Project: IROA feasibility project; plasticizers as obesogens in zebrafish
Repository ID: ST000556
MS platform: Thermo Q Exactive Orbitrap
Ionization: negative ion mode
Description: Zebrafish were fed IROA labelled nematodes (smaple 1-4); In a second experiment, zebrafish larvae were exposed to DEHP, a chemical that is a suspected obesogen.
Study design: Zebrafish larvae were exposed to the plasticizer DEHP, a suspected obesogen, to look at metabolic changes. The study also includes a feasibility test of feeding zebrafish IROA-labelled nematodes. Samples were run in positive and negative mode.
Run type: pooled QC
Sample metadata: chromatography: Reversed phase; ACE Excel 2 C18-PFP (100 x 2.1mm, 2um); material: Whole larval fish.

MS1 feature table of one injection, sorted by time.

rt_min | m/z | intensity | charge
8.52 | 531.117 | 4.4e4 | -
8.52 | 137.036 | 3.7e4 | -
8.52 | 312.023 | 3.4e4 | -
8.52 | 132.030 | 3.3e4 | -
8.52 | 390.039 | 5.0e4 | -
8.53 | 92.007 | 8.9e4 | -
8.53 | 232.452 | 6.1e4 | -
8.53 | 352.040 | 3.0e4 | -
8.53 | 452.010 | 2.6e4 | -
8.53 | 385.025 | 1.7e4 | -
8.53 | 445.993 | 1.6e4 | -
8.53 | 317.061 | 1.5e4 | -
8.54 | 164.836 | 5.5e4 | -
8.54 | 170.871 | 4.7e4 | -
8.54 | 172.868 | 2.9e4 | -
8.54 | 123.020 | 2.6e4 | -
8.54 | 126.881 | 2.6e4 | -
8.54 | 170.834 | 2.5e4 | -
8.54 | 89.991 | 2.2e4 | -
8.54 | 154.062 | 1.5e4 | -
8.54 | 119.025 | 1.5e4 | -
8.54 | 93.007 | 4.3e4 | -
8.54 | 126.031 | 1.9e4 | -
8.54 | 178.978 | 1.7e4 | -
8.54 | 128.878 | 1.5e4 | -
8.54 | 152.978 | 3.7e4 | -
8.54 | 103.014 | 3.0e4 | -
8.54 | 154.974 | 1.6e4 | -
8.55 | 361.223 | 4.2e4 | 1
8.55 | 123.902 | 1.6e4 | -
8.55 | 155.991 | 1.9e4 | -
8.56 | 200.965 | 5.8e4 | -
8.56 | 110.970 | 3.1e4 | -
8.57 | 112.989 | 5.5e4 | -
8.57 | 99.019 | 2.3e4 | -
8.57 | 78.958 | 1.6e4 | -
8.57 | 155.046 | 1.5e4 | -
8.57 | 243.113 | 1.2e5 | 1
8.57 | 195.064 | 7.5e4 | 1
8.57 | 257.034 | 1.9e4 | -
